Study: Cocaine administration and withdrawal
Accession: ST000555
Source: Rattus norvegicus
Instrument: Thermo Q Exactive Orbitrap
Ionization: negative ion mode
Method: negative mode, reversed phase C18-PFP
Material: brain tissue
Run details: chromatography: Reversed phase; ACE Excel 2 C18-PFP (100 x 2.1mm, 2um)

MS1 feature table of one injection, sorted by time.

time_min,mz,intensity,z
0.65,202.1,1.5e4,-
0.65,816.8,1.5e4,-
0.65,689.8,1.4e4,-
0.65,696.1,1.4e4,-
0.65,925.8,1.4e4,-
0.65,783.7,1.3e4,-
0.65,828.9,1.2e4,-
0.65,685.1,1.1e4,-
0.66,252.0,3.5e4,-
0.66,313.1,3.4e4,-
0.66,130.1,3.3e4,-
0.66,525.9,3.3e4,-
0.66,285.0,3.2e4,-
0.66,489.8,3.2e4,-
0.66,735.7,3.1e4,1
0.66,201.0,3.1e4,-
0.66,431.9,3.0e4,-
0.66,442.0,3.0e4,-
0.66,269.0,2.9e4,-
0.66,583.3,2.9e4,-
0.66,958.2,2.6e4,-
0.66,824.7,2.6e4,-
0.66,535.1,2.5e4,-
0.66,848.7,2.5e4,1
0.66,892.0,2.3e4,-
0.66,666.7,2.3e4,-
0.66,870.9,2.2e4,-
0.66,626.6,2.2e4,-
0.66,913.9,2.1e4,-
0.66,526.9,2.1e4,-
0.66,569.9,2.1e4,-
0.66,487.9,2.1e4,-
0.66,729.9,2.1e4,-
0.66,674.9,2.1e4,-
0.66,944.7,2.1e4,-
0.66,500.8,2.0e4,-
0.66,638.9,2.0e4,-
0.66,417.9,2.0e4,-
0.66,638.0,2.0e4,-
0.66,901.9,2.0e4,-
0.66,449.9,1.9e4,-
0.66,714.0,1.9e4,-
0.66,275.1,1.9e4,-
0.66,967.7,1.9e4,-
0.66,550.1,1.9e4,-
0.66,503.9,1.8e4,-
0.66,906.9,1.8e4,-
0.66,435.1,1.8e4,-
0.66,611.9,1.7e4,-
0.66,998.5,1.7e4,-
0.66,524.8,1.7e4,-
0.66,659.7,1.7e4,-
0.66,498.9,1.6e4,-
0.66,590.1,1.6e4,-
0.66,653.7,1.5e4,-
0.66,223.1,1.5e4,-
0.66,697.4,1.5e4,-
0.66,930.0,1.4e4,-
0.66,586.0,1.4e4,-
0.66,533.0,1.3e4,-
0.66,811.8,1.3e4,-
0.66,527.8,1.3e4,-
0.66,765.9,1.2e4,-
0.66,737.8,1.1e4,-
0.66,880.8,2.9e4,-
0.66,340.1,2.9e4,-
0.66,364.1,2.8e4,-
0.66,622.0,2.7e4,-
0.66,747.9,2.5e4,-
0.66,719.8,2.5e4,-
0.66,445.8,2.3e4,-
0.66,561.7,2.3e4,-
0.66,936.8,2.3e4,-
0.66,623.9,2.3e4,1
0.66,632.0,2.2e4,-
0.66,886.0,2.2e4,-
0.66,595.9,2.1e4,-
0.66,513.9,2.1e4,-
0.66,219.0,2.1e4,-
0.66,833.8,2.1e4,-
0.66,406.0,1.9e4,-
0.66,902.5,1.9e4,-
0.66,500.0,1.9e4,-
0.66,718.7,1.9e4,-
0.66,439.9,1.9e4,-
0.66,838.7,1.8e4,-
0.66,837.9,1.8e4,-
0.66,725.8,1.8e4,-
0.66,955.9,1.8e4,-
0.66,456.0,1.8e4,-
0.66,250.1,1.7e4,-
0.66,643.8,1.7e4,-
0.66,739.9,1.6e4,-
0.66,486.9,1.6e4,-
0.66,777.6,1.6e4,-
0.66,212.1,1.6e4,-
0.66,578.0,1.6e4,-
0.66,706.0,1.5e4,-
0.66,536.8,1.5e4,-
0.66,847.0,1.5e4,-
